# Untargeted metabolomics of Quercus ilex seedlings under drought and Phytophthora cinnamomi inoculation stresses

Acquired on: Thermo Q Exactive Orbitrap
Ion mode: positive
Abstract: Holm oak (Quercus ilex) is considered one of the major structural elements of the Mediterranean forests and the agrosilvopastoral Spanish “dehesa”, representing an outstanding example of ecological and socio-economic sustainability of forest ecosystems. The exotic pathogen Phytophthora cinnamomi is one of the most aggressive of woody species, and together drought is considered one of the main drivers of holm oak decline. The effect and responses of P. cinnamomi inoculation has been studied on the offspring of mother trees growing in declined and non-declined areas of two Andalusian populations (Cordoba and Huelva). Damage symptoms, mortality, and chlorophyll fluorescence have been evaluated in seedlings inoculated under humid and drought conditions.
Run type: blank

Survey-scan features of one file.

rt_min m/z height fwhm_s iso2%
10.07 107.001 2.1e5 4 -
10.07 307.224 1.2e6 3 -
10.07 421.222 2.3e5 1 -
10.08 353.266 1.1e6 3 -
10.08 458.347 3.9e5 2 -
10.08 285.242 3.9e5 6 -
10.08 285.167 2.1e5 3 -
10.08 400.341 7.9e5 3 -
10.08 168.919 2.7e5 12 -
10.08 98.961 2.3e5 2 -
10.09 87.081 2.4e5 3 -
10.09 241.141 2.1e5 9 -
10.09 180.028 3.1e5 269 -
10.09 210.006 2.6e5 11 -
10.09 181.001 2.5e5 9 -
10.09 320.227 2.4e5 2 -
10.09 143.068 2.2e5 4 -
10.09 232.917 2.2e5 4 -
10.09 76.047 2.1e5 7 -
10.10 307.260 1.8e6 32 -
10.10 394.328 1.5e6 2 -
10.10 372.347 5.2e5 2 -
10.10 355.245 3.6e5 2 -
10.10 164.001 2.3e5 10 -
10.10 560.871 2.1e5 6 -
10.10 333.276 1.3e6 2 -
10.10 263.198 7.5e5 10 -
10.10 311.294 4.8e5 3 -
10.10 424.362 2.5e5 9 -
10.10 344.315 2.5e5 2 -
10.11 651.328 6.1e5 2 -
10.11 468.389 4.0e5 7 -
10.11 176.983 2.6e5 200 -
10.11 166.988 2.2e5 15 -
10.11 311.256 2.1e5 2 -
10.11 324.216 2.1e5 4 -
10.11 299.258 7.6e5 3 -
10.11 367.368 7.5e5 3 -
10.11 399.271 4.3e5 2 -
10.11 239.198 2.9e5 2 -
10.11 297.203 2.6e5 2 -
10.11 153.052 2.4e5 11 -
10.11 486.866 2.1e5 3 -
10.12 313.273 7.5e5 3 -
10.12 395.276 4.8e5 3 -
10.12 367.245 4.2e5 2 -
10.12 556.441 3.7e5 8 -
10.12 644.493 2.6e5 3 -
10.12 317.163 3.9e5 1 -
10.12 443.297 3.7e5 2 -
10.12 271.226 3.1e5 2 -
10.12 350.175 2.8e5 1 -
10.12 253.214 2.7e5 10 -
10.12 133.040 2.2e5 4 -
10.12 443.807 2.1e5 5 -
10.13 487.323 2.9e5 2 -
10.13 649.449 2.7e5 7 -
10.13 203.183 2.4e5 9 -
10.13 127.075 2.3e5 2 -
10.14 203.052 2.9e5 7 -
10.14 248.937 2.8e5 92 -
10.14 329.171 2.2e5 2 -
10.14 161.969 2.1e5 4 -
10.14 300.289 3.0e5 13 -
10.14 262.992 2.6e5 14 -
10.14 531.349 2.3e5 2 -
10.15 116.070 2.1e5 2 -
10.15 283.224 7.8e5 3 -
10.15 147.084 2.4e5 3 -
10.15 71.988 2.1e5 2 -
10.16 428.373 3.8e5 3 -
10.16 485.112 3.8e5 5 -
10.16 107.037 2.5e5 17 -
10.16 167.988 2.2e5 2 -
10.16 349.234 2.4e5 5 -
10.16 185.106 2.3e5 15 -
10.16 390.297 2.3e5 3 -
10.16 259.094 2.2e5 5 -
10.17 331.224 8.6e5 6 -
10.17 327.250 3.1e5 3 -
10.17 275.198 2.8e5 4 -
10.17 399.781 2.4e5 3 -
10.17 106.040 2.2e5 6 -
10.17 477.224 3.4e5 2 -
10.18 600.467 3.0e5 7 -
10.18 424.271 2.3e5 3 -
10.18 421.794 2.3e5 4 -
10.18 123.013 2.1e5 4 -
10.18 427.245 5.4e5 2 -
10.18 146.003 2.4e5 9 -
10.18 187.057 2.3e5 3 -
10.18 170.957 2.2e5 11 -
10.19 235.205 7.7e5 3 -
10.19 265.252 4.0e5 4 -
10.19 345.237 2.8e5 1 -
10.19 139.112 2.4e5 2 -
10.19 130.017 2.3e5 19 -
10.19 644.493 2.3e5 1 -
10.19 270.910 2.1e5 6 -
10.20 739.381 2.0e6 2 -
10.20 135.080 5.9e5 3 -
10.20 119.085 4.5e5 3 -
10.20 440.409 2.9e5 2 -
10.20 619.309 2.8e5 2 -
10.20 150.128 2.2e5 3 -
10.20 98.961 2.2e5 3 -
10.20 113.096 7.0e5 141 -
10.20 281.208 6.0e5 4 -
10.20 308.264 3.4e5 31 -
10.20 314.931 2.9e5 20 -
10.20 227.125 2.9e5 12 -
10.20 133.039 2.1e5 3 -
10.21 253.213 4.7e5 4 -
10.21 187.093 2.6e5 2 -
10.21 104.107 2.5e5 3 -
10.21 203.113 2.5e5 12 -
10.21 164.990 2.3e5 5 -
10.21 403.190 2.2e5 5 -
10.21 228.232 2.1e6 3 -
10.21 140.995 3.1e5 48 -
10.21 343.187 3.0e5 2 -
10.21 169.047 2.8e5 13 -
10.21 195.065 2.6e5 6 -
10.22 375.250 7.1e5 3 -
10.22 371.162 6.7e5 4 -
10.22 349.181 2.7e5 3 -
10.22 200.973 2.5e5 15 -
10.22 311.219 2.4e5 3 -
10.22 109.076 2.1e5 3 -
10.23 352.245 4.1e5 2 -
10.23 124.075 2.5e5 78 -
10.23 164.128 2.4e5 8 -
10.23 164.001 2.3e5 3 -
10.23 313.273 2.2e5 2 -
10.23 293.245 2.2e5 3 -
10.23 136.004 2.1e5 7 -
10.23 419.276 4.3e5 4 -
10.23 463.302 3.8e5 3 -
10.23 174.081 2.6e5 2 -
10.23 217.068 2.5e5 10 -
10.24 339.157 6.1e5 2 -
10.24 399.271 2.8e5 4 -
10.24 150.008 2.6e5 3 -
10.24 281.172 2.3e5 3 -
10.24 143.068 2.1e5 5 -
10.24 141.090 3.4e5 4 -
10.24 237.074 2.8e5 45 -
10.24 416.373 2.7e5 2 -
10.24 110.060 2.4e5 6 -
10.24 131.162 2.3e5 17 -
10.24 124.972 2.1e5 2 -
10.25 384.193 1.5e6 2 -
10.25 233.147 2.8e5 23 -
10.25 133.959 2.5e5 8 -
10.25 241.141 2.2e5 7 -
10.25 269.136 2.9e5 30 -
10.25 346.957 2.6e5 10 -
10.25 324.216 2.1e5 5 -
10.26 309.276 3.1e5 4 -
10.26 196.013 2.9e5 3 -
10.26 203.183 2.4e5 6 -
10.26 155.001 2.4e5 8 -
10.26 85.963 2.1e5 3 -
10.26 374.377 4.1e5 2 -
10.26 271.226 2.5e5 2 -
10.26 193.055 2.3e5 4 -
10.26 147.084 2.3e5 3 -
10.27 293.208 1.0e6 2 -
10.27 200.945 2.6e5 16 -
10.27 133.040 2.3e5 4 -
10.27 263.198 1.4e6 2 -
10.27 365.266 1.1e6 3 -
10.27 241.216 4.3e5 2 -
10.27 118.122 2.2e5 7 -
10.27 372.881 2.2e5 4 -
10.27 111.080 2.1e5 8 -
10.28 336.310 1.1e6 3 -
10.28 259.205 4.6e5 1 -
10.28 269.097 2.9e5 9 -
10.28 141.090 2.2e5 2 -
10.28 443.297 2.2e5 3 -
10.28 363.310 7.7e5 3 -
10.28 427.245 3.1e5 2 -
10.29 151.096 6.0e5 4 -
10.29 407.336 5.7e5 3 -
10.29 195.122 4.2e5 4 -
10.29 319.284 2.8e5 3 -
10.29 235.010 2.8e5 22 -
10.29 89.059 2.4e5 8 -
10.29 239.148 2.4e5 3 -
10.29 123.055 2.3e5 7 -
10.29 380.336 2.3e6 3 -
10.29 424.363 2.2e6 3 -
10.29 325.234 1.4e6 3 -
10.29 405.333 3.9e5 3 -
10.29 136.073 3.2e5 57 -
10.29 358.367 3.0e5 2 -
10.29 251.125 2.4e5 7 -
10.29 104.107 2.3e5 3 -
10.29 227.089 2.2e5 6 -
